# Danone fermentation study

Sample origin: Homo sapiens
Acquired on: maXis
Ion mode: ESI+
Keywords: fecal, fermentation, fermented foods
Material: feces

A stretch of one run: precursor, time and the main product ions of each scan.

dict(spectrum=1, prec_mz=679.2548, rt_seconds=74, Mz=[337.1042, 338.1090, 365.0904, 365.1357, 366.1393], rel_int=[485, 165, 111, 1000, 187])

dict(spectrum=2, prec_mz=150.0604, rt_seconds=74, Mz=[92.8957, 98.9768, 105.0313, 106.0333, 108.0410, 116.0273, 122.0438, 129.0498, 135.0297, 138.0238, 144.9794, 147.0267, 150.0636], rel_int=[60, 57, 985, 188, 66, 90, 75, 128, 182, 128, 75, 104, 1000])

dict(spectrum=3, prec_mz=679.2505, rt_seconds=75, Mz=[337.1036, 338.1078, 365.1359, 366.1432, 367.1364], rel_int=[583, 111, 1000, 109, 89])

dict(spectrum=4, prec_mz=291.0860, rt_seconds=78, Mz=[105.0282, 123.0421, 139.0372, 140.0452, 141.0910, 143.0457, 143.0875, 147.0423, 165.0298, 165.0575, 167.0613, 171.0446, 178.9979, 181.0403, 187.0153, 207.0648, 208.0680, 223.0988, 231.0555, 233.0827, 234.0721, 247.0843, 249.0449, 251.0217, 253.0108, 274.0675, 274.1142, 291.0897], rel_int=[212, 850, 1000, 177, 69, 56, 78, 258, 82, 177, 82, 62, 98, 101, 72, 78, 101, 65, 72, 91, 78, 56, 183, 65, 62, 78, 91, 840])

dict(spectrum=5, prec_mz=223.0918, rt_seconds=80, Mz=[99.0821, 100.9911, 105.0387, 113.9621, 123.0223, 138.9158, 147.0740, 148.0958, 149.0154, 160.9827, 163.0391, 170.9581, 176.0266, 177.9934, 179.0632, 181.9303, 183.1908, 195.0073, 197.0184, 200.9737, 215.0114, 223.0915], rel_int=[69, 84, 61, 58, 52, 61, 81, 69, 55, 49, 63, 75, 49, 81, 63, 75, 69, 78, 75, 61, 46, 1000])

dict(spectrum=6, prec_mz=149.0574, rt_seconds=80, Mz=[84.9550, 91.0538, 95.0432, 105.0318, 122.0184, 130.0051, 130.0910, 137.0331, 149.0591], rel_int=[25, 19, 19, 233, 11, 24, 19, 15, 1000])

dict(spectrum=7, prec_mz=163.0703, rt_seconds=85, Mz=[74.9495, 80.9412, 105.0319, 109.0702, 121.0282, 126.9610, 134.0840, 137.0109, 139.9827, 161.0090], rel_int=[75, 86, 1000, 164, 71, 127, 78, 75, 82, 86])

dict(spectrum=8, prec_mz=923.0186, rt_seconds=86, Mz=[185.9493, 245.9321, 246.9184, 247.9318, 248.9170, 250.9111, 256.9644, 299.9302, 319.9323, 321.9280, 341.9379, 342.9187, 361.9380, 433.9442, 451.9497, 453.9492, 545.9545, 563.9706, 565.9620, 657.9705, 675.9792, 677.9766, 678.9757, 769.9799, 789.9901, 791.0004, 807.9841, 923.0119], rel_int=[38, 50, 29, 204, 30, 59, 37, 47, 116, 164, 49, 46, 46, 80, 49, 126, 92, 37, 178, 44, 35, 481, 69, 35, 597, 55, 37, 1000])

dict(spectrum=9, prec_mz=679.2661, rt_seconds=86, Mz=[337.1029, 338.1043, 365.0744, 365.1360, 366.1399, 367.1346], rel_int=[443, 138, 69, 1000, 188, 41])

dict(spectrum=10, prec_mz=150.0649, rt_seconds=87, Mz=[105.0327, 107.0329, 135.0492, 140.9488, 141.0525, 150.0626], rel_int=[1000, 99, 76, 70, 80, 838])

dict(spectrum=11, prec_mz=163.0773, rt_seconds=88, Mz=[105.0318, 117.9722, 127.0721, 128.0477, 130.9929, 139.9804, 140.0401, 160.9911, 163.0734], rel_int=[412, 31, 34, 54, 34, 40, 51, 34, 1000])

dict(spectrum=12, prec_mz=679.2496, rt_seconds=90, Mz=[105.0350, 337.1029, 338.1072, 365.1375, 366.1383], rel_int=[49, 584, 243, 1000, 297])

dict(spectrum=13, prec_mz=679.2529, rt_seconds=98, Mz=[337.1030, 338.1109, 365.1343, 366.1382, 367.1401], rel_int=[422, 142, 1000, 185, 41])

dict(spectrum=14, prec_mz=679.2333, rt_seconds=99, Mz=[337.1049, 338.1071, 365.1336, 366.1418, 367.1329], rel_int=[542, 112, 1000, 319, 45])

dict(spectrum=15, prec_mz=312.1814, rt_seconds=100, Mz=[95.0503, 105.0310, 149.0586, 167.0679, 168.0370, 168.0701, 252.1079, 253.1058, 253.1453, 281.0214, 288.0640, 309.1902, 312.1822], rel_int=[48, 267, 1000, 223, 43, 74, 47, 41, 41, 40, 52, 40, 207])

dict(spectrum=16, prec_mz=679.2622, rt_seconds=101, Mz=[337.1043, 338.1067, 365.1373, 366.1385, 367.1461], rel_int=[524, 123, 1000, 192, 43])

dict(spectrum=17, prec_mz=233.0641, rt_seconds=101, Mz=[105.0325, 119.0830, 125.0266, 160.9839, 163.0257, 178.9999, 181.0324, 191.0336, 197.0123, 199.0015, 204.0186, 209.0619, 211.0255, 211.0517, 214.0176, 215.0200, 220.0164, 222.9527], rel_int=[300, 417, 383, 467, 383, 300, 467, 500, 783, 350, 333, 750, 450, 400, 267, 1000, 300, 400])

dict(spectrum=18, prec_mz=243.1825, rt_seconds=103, Mz=[95.0460, 102.0910, 133.9759, 138.9313, 139.0358, 155.1094, 163.0357, 182.0913, 184.1652, 211.0150, 219.0444, 224.0584, 225.1039, 228.0748, 241.0364, 243.1823], rel_int=[84, 354, 110, 100, 130, 87, 84, 181, 84, 74, 107, 64, 77, 84, 80, 1000])

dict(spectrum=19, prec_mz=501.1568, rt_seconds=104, Mz=[133.0488, 149.0579, 160.9896, 165.0533, 168.0842, 170.0519, 171.1177, 172.0314, 176.0225, 181.0695, 213.0665, 221.0702, 233.0805, 249.9145, 270.9721, 271.0504, 291.0907, 292.0580, 293.0982, 337.1076, 356.1436, 369.1110, 399.0673, 448.4939, 457.1067, 461.0013, 498.1821, 501.1624], rel_int=[71, 177, 126, 71, 122, 99, 85, 78, 136, 68, 95, 85, 88, 75, 75, 82, 75, 133, 88, 167, 133, 75, 95, 75, 75, 78, 95, 1000])

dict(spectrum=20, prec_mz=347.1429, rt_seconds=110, Mz=[119.0818, 125.0574, 144.0996, 149.0647, 153.0529, 154.0577, 163.0742, 165.0240, 170.0350, 185.0804, 186.0832, 195.1379, 197.0160, 209.0968, 221.0567, 246.9980, 270.0183, 273.0750, 295.0861, 301.1074, 302.1456, 307.1148, 331.1351, 340.9792, 347.1463], rel_int=[44, 58, 44, 62, 203, 114, 66, 45, 53, 1000, 125, 42, 41, 62, 44, 47, 58, 84, 42, 45, 133, 44, 42, 45, 56])

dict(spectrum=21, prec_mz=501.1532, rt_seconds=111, Mz=[137.0438, 149.0623, 154.9989, 164.0703, 181.0507, 196.9841, 208.9444, 213.0486, 233.0094, 243.0619, 263.0202, 296.9437, 302.0866, 314.9220, 324.0351, 341.1129, 344.0651, 348.1069, 362.1290, 370.0769, 381.0524, 409.0450, 443.6506, 458.1397, 471.1494, 481.7347, 486.2549, 501.1565], rel_int=[85, 102, 61, 72, 69, 63, 63, 61, 61, 91, 77, 72, 72, 63, 74, 66, 130, 77, 63, 94, 66, 66, 110, 61, 72, 72, 72, 1000])

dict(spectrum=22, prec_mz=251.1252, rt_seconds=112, Mz=[105.0235, 113.9648, 116.9605, 132.0732, 133.0962, 135.1193, 151.0381, 160.9695, 176.1013, 177.0983, 179.0794, 180.0015, 185.9408, 190.0960, 191.0703, 193.9269, 196.0795, 197.0120, 201.0969, 206.1199, 215.0309, 219.0604, 221.0609, 227.9249, 231.0298, 240.0188, 247.0245, 251.1261], rel_int=[54, 84, 69, 72, 81, 84, 81, 90, 96, 63, 75, 63, 54, 72, 87, 54, 105, 75, 81, 75, 126, 54, 81, 114, 84, 69, 69, 1000])

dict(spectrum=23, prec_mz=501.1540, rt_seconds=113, Mz=[124.0451, 137.0574, 174.9307, 233.0205, 239.0254, 239.1582, 243.0864, 245.0918, 245.9904, 248.0971, 261.1097, 285.0619, 324.0461, 334.0956, 338.1201, 348.1162, 351.9169, 382.0773, 393.2976, 403.9829, 419.0969, 446.0875, 455.5325, 465.0229, 475.0762, 498.1540, 499.1581, 501.1545], rel_int=[31, 36, 26, 26, 56, 39, 42, 39, 44, 48, 33, 34, 28, 51, 34, 47, 36, 33, 33, 31, 50, 30, 31, 36, 30, 33, 122, 1000])

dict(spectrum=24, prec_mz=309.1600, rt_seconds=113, Mz=[87.0406, 100.0771, 107.0451, 122.0373, 123.1145, 129.0273, 136.0377, 136.9901, 149.0582, 151.0356, 163.0797, 167.0677, 173.0513, 174.0623, 181.0470, 207.1123, 221.0576, 225.0763, 226.0820, 236.8804, 249.1806, 251.0921, 253.1065, 256.0786, 273.0589, 275.0959, 275.1236, 300.8755], rel_int=[153, 162, 76, 92, 76, 223, 105, 118, 86, 92, 80, 1000, 105, 105, 166, 96, 89, 280, 131, 111, 96, 99, 134, 134, 80, 331, 80, 102])

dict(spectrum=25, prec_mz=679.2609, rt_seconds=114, Mz=[337.1052, 338.1093, 365.1349, 366.1384], rel_int=[641, 58, 1000, 158])

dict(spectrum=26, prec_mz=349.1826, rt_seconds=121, Mz=[85.0917, 147.0406, 147.1329, 153.0554, 163.0750, 170.0568, 185.0804, 197.0124, 209.1460, 220.9895, 232.0435, 238.0497, 239.0204, 258.8667, 284.1449, 302.1844, 313.1386, 314.3628, 331.1621, 333.2992, 338.1872, 346.8957, 347.1643, 349.1838], rel_int=[21, 21, 25, 50, 24, 26, 449, 25, 22, 20, 21, 26, 31, 19, 30, 21, 19, 19, 19, 30, 22, 20, 19, 1000])

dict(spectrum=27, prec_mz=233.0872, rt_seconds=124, Mz=[85.0629, 105.0411, 106.0330, 131.0397, 137.0679, 144.0760, 145.9469, 151.0816, 159.0981, 160.9893, 170.0554, 179.0023, 192.9767, 193.1354, 197.0132, 207.0579, 207.0781, 215.0258, 216.0925, 218.0716, 218.1162, 229.0432, 231.0670], rel_int=[536, 406, 478, 348, 304, 362, 348, 391, 319, 290, 391, 580, 290, 377, 551, 246, 594, 1000, 464, 406, 507, 362, 290])

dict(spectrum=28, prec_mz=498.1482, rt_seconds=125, Mz=[95.0869, 108.9556, 123.9878, 153.0523, 154.0581, 173.0127, 185.0818, 186.0800, 209.0848, 227.0997, 229.1556, 236.0710, 246.0527, 249.0765, 251.1272, 258.9838, 263.9851, 281.1032, 328.1071, 365.1431, 407.0690, 410.1729, 412.1810, 416.1204, 454.2064, 479.1040, 496.0997, 496.2075], rel_int=[196, 172, 282, 227, 319, 233, 1000, 184, 362, 313, 172, 215, 190, 319, 190, 166, 203, 245, 233, 233, 178, 172, 221, 233, 166, 239, 196, 251])

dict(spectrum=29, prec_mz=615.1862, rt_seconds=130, Mz=[179.0087, 192.0750, 301.0718, 337.0378, 337.1042, 338.1020, 612.2815], rel_int=[41, 44, 235, 48, 1000, 138, 57])

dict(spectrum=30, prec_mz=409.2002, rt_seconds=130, Mz=[84.0783, 105.0303, 125.0485, 150.1165, 161.0369, 163.0732, 173.9958, 182.0756, 218.9931, 230.1203, 235.1008, 245.0382, 278.1590, 281.0644, 300.1291, 301.0627, 309.0855, 320.9904, 323.1948, 332.0752, 337.0977, 390.1101, 391.1927, 394.2043, 406.7996, 407.0672, 407.1771, 409.2011], rel_int=[147, 109, 78, 78, 53, 62, 97, 72, 84, 72, 72, 66, 109, 53, 78, 66, 72, 59, 88, 72, 56, 66, 147, 59, 88, 59, 59, 1000])

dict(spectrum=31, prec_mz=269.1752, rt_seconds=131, Mz=[83.0489, 105.0675, 107.0817, 133.0994, 147.1155, 149.1351, 153.0742, 157.0938, 163.1466, 171.0862, 181.1330, 187.1487, 189.1233, 190.0705, 191.1302, 194.1076, 203.0543, 223.1668, 225.0011, 229.0929, 233.1462, 234.1551, 243.9828, 251.1640, 252.1733, 253.1405, 267.0604, 269.1726], rel_int=[123, 68, 100, 79, 81, 106, 68, 68, 155, 74, 104, 70, 140, 66, 106, 70, 77, 89, 85, 81, 189, 77, 85, 123, 72, 98, 79, 1000])

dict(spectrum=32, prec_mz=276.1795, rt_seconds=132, Mz=[92.0516, 105.0350, 108.0433, 122.0727, 124.0867, 127.0765, 137.0506, 149.0585, 151.0746, 156.0100, 165.0544, 171.0811, 186.0291, 201.0396, 204.0424, 212.1674, 213.1093, 213.1957, 227.0775, 239.1804, 249.0164, 256.0855, 256.1143, 257.0676, 258.0363, 258.1698, 258.2104, 276.1789], rel_int=[68, 80, 138, 94, 1000, 77, 77, 65, 85, 867, 63, 104, 182, 65, 644, 184, 136, 65, 119, 70, 82, 107, 80, 77, 109, 249, 102, 588])

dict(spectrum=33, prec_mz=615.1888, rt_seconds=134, Mz=[301.0670, 337.1039, 338.1114], rel_int=[108, 1000, 189])

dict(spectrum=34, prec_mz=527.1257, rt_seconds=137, Mz=[84.0796, 127.0378, 151.0359, 162.0363, 163.0433, 169.0162, 191.0978, 204.0417, 211.0257, 215.1213, 224.7568, 229.0322, 280.9685, 283.1564, 297.0452, 323.1433, 324.0895, 326.0807, 334.1351, 344.1477, 360.0974, 367.1323, 370.1347, 394.1341, 431.0679], rel_int=[41, 75, 54, 1000, 116, 50, 43, 170, 60, 50, 41, 107, 50, 79, 73, 66, 358, 44, 46, 47, 53, 57, 44, 50, 47])

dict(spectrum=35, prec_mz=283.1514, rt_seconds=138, Mz=[97.0644, 115.0870, 128.0690, 141.0560, 144.0631, 151.0340, 153.0647, 166.1098, 172.0595, 179.0002, 183.0473, 188.0861, 189.0621, 197.1257, 199.0480, 206.0750, 207.0399, 222.0827, 235.0886, 236.0200, 239.1031, 240.1571, 252.1897, 258.9154, 265.1431, 267.0536, 281.1333, 283.1507], rel_int=[58, 49, 88, 60, 49, 34, 42, 40, 219, 76, 34, 39, 39, 66, 43, 48, 39, 48, 49, 37, 42, 75, 36, 64, 106, 67, 153, 1000])

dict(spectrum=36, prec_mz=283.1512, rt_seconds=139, Mz=[105.0333, 117.9602, 119.0003, 124.0366, 128.9672, 135.0428, 144.0676, 145.0992, 149.0561, 169.0838, 197.0103, 198.0538, 205.0407, 213.2191, 215.0218, 218.1349, 236.1604, 238.9871, 239.0582, 260.1807, 265.1066, 265.1375, 265.2579, 267.0470, 267.1284, 281.1358, 281.2229, 283.1492], rel_int=[30, 37, 36, 38, 30, 32, 43, 51, 43, 32, 74, 37, 42, 38, 30, 30, 40, 32, 59, 31, 32, 151, 60, 38, 31, 63, 40, 1000])

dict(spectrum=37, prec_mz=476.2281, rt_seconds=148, Mz=[137.0614, 145.0279, 177.0547, 206.0564, 221.0807, 222.0825, 233.0772, 259.0939, 263.1215, 267.1578, 417.1550, 418.1597, 476.2259], rel_int=[44, 156, 209, 99, 1000, 95, 58, 42, 63, 54, 217, 75, 460])

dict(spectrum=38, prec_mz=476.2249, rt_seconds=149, Mz=[120.9894, 132.1049, 137.0641, 145.0299, 165.1275, 177.0555, 178.0393, 179.0654, 221.0789, 231.1027, 233.0788, 234.0801, 240.0610, 249.0652, 251.1243, 265.1412, 279.0440, 289.1568, 291.9191, 307.1429, 329.0336, 337.1289, 378.0013, 384.8683, 417.1564, 418.1655, 473.7419, 476.2245], rel_int=[70, 83, 98, 157, 70, 94, 68, 89, 1000, 102, 89, 89, 65, 102, 76, 233, 105, 94, 105, 109, 94, 111, 89, 68, 194, 102, 107, 789])

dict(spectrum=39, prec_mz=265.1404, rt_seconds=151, Mz=[76.0397, 101.0718, 105.0334, 121.1025, 161.0588, 168.9923, 190.0660, 197.0134, 204.0551, 207.0976, 207.1714, 208.1007, 215.0248, 216.1001, 225.1167, 235.0669, 235.1124, 237.1507, 249.1172, 265.1430], rel_int=[43, 32, 80, 75, 40, 32, 40, 67, 38, 800, 32, 80, 49, 32, 38, 41, 37, 52, 37, 1000])

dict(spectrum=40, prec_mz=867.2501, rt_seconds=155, Mz=[156.0095, 249.1115, 267.1229, 268.1230, 285.0213, 286.0215, 287.0177, 287.0566, 288.0122, 602.2087, 603.2347, 605.2190], rel_int=[359, 108, 57, 50, 1000, 45, 403, 49, 55, 58, 44, 41])

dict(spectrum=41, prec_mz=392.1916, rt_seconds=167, Mz=[109.1043, 110.0702, 113.0671, 129.0172, 137.0620, 143.1055, 153.0480, 164.0458, 172.0644, 177.0901, 182.1260, 189.0667, 193.0450, 193.1564, 215.0574, 219.0427, 226.1900, 249.1462, 253.0922, 260.1509, 261.1540, 266.1434, 279.1574, 288.9992, 301.1417, 317.2159, 350.1107, 392.1938], rel_int=[129, 66, 74, 51, 88, 62, 51, 64, 80, 51, 55, 59, 66, 72, 70, 57, 68, 53, 51, 1000, 293, 57, 55, 59, 59, 62, 72, 697])

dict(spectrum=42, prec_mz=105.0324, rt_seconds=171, Mz=[77.0372, 95.0495, 105.0329], rel_int=[305, 266, 1000])

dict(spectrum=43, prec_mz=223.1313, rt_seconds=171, Mz=[105.0304, 107.0874, 142.1192, 153.0881, 156.0701, 157.0300, 157.9673, 165.0905, 167.0224, 173.0515, 177.1398, 179.1422, 189.1286, 189.9982, 197.0108, 198.0112, 201.0728, 203.0588, 213.8307, 221.0671, 223.1310], rel_int=[42, 45, 47, 67, 85, 34, 40, 51, 51, 61, 47, 43, 32, 55, 113, 51, 57, 49, 53, 45, 1000])

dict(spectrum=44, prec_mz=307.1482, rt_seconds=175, Mz=[90.0569, 121.0704, 122.0348, 124.0701, 134.0388, 136.9782, 143.0031, 144.0952, 145.0688, 149.1040, 160.0788, 163.1122, 165.0694, 170.0836, 175.1326, 183.0308, 184.9295, 208.0419, 243.0723, 243.9697, 248.1225, 261.1910, 264.0799, 288.1297, 290.0887, 303.0835, 305.1487, 307.1523], rel_int=[88, 77, 104, 69, 82, 69, 74, 101, 181, 90, 74, 85, 85, 85, 80, 82, 77, 74, 90, 133, 69, 112, 101, 96, 74, 77, 74, 1000])

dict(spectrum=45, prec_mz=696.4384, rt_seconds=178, Mz=[87.0419, 89.0576, 131.0745, 133.0828, 177.1089, 227.0567, 245.0685, 248.1370, 263.0818, 276.8262, 285.1182, 299.1183, 301.1220, 309.1893, 316.0942, 319.1259, 323.1614, 326.1261, 337.1347, 415.1609, 448.1298, 449.2825, 509.1727, 679.3642, 679.4063, 680.4103, 681.4106, 696.4424], rel_int=[100, 145, 78, 125, 155, 157, 257, 69, 265, 69, 65, 71, 104, 106, 63, 145, 78, 86, 204, 376, 94, 63, 69, 76, 302, 127, 76, 1000])

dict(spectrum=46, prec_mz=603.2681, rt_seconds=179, Mz=[116.0689, 151.1044, 209.0474, 217.0648, 227.0520, 245.0697, 263.0805, 263.1273, 264.0799, 276.1069, 291.1248, 307.1445, 317.1072, 332.1546, 337.1001, 338.0996, 365.1364, 399.1142, 415.1629, 416.1705, 419.1576, 483.2263, 498.6783, 509.7178, 541.1899, 571.1965, 600.3271, 603.2634], rel_int=[113, 50, 134, 50, 91, 295, 392, 58, 83, 58, 91, 68, 65, 86, 147, 71, 240, 53, 1000, 220, 61, 53, 53, 53, 58, 66, 58, 103])

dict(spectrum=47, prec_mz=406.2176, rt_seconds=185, Mz=[87.0425, 89.0591, 94.8923, 97.1018, 133.0864, 149.0588, 155.1010, 172.0786, 173.0784, 188.1065, 206.1153, 210.1231, 225.0314, 232.1340, 237.1062, 240.0106, 244.2015, 261.1002, 262.1072, 275.0196, 289.0927, 290.0966, 336.0079, 396.7374, 403.7211, 404.2027, 404.2956, 406.2180], rel_int=[139, 163, 73, 73, 115, 119, 68, 102, 75, 75, 77, 75, 71, 73, 73, 79, 77, 804, 135, 73, 77, 73, 75, 71, 99, 143, 79, 1000])

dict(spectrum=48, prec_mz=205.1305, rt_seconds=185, Mz=[109.0643, 112.9509, 114.0815, 124.0815, 131.0516, 146.0939, 149.0457, 153.0208, 164.1040, 165.0550, 165.0839, 165.1043, 167.9747, 175.0885, 178.1122, 194.1321, 195.0481, 196.9460, 205.1280], rel_int=[88, 66, 52, 74, 93, 58, 91, 80, 58, 96, 49, 52, 44, 74, 69, 96, 93, 77, 1000])

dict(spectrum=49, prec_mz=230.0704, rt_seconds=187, Mz=[105.0324, 106.0343, 145.0174, 149.0583, 150.0610, 160.9917, 163.0267, 179.0008, 181.0359, 197.0118, 198.0166, 207.0534, 212.1005, 215.0220, 216.0239, 225.0664, 230.0700], rel_int=[533, 49, 35, 154, 138, 75, 59, 181, 34, 242, 31, 74, 22, 334, 25, 49, 1000])

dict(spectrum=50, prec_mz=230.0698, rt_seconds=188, Mz=[77.0371, 105.0319, 106.0358, 149.0589, 150.0630, 160.9911, 163.0276, 179.0013, 181.0375, 197.0115, 207.0530, 212.0988, 215.0216, 216.0261, 225.0626, 230.0699], rel_int=[32, 631, 94, 209, 143, 73, 56, 123, 43, 243, 56, 32, 238, 35, 75, 1000])

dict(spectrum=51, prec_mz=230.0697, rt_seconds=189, Mz=[105.0322, 106.0351, 149.0597, 150.0630, 160.9908, 163.0266, 179.0011, 181.0395, 197.0114, 207.0546, 212.1001, 215.0225, 225.0633, 230.0698], rel_int=[524, 59, 148, 114, 61, 91, 49, 34, 179, 51, 30, 247, 56, 1000])
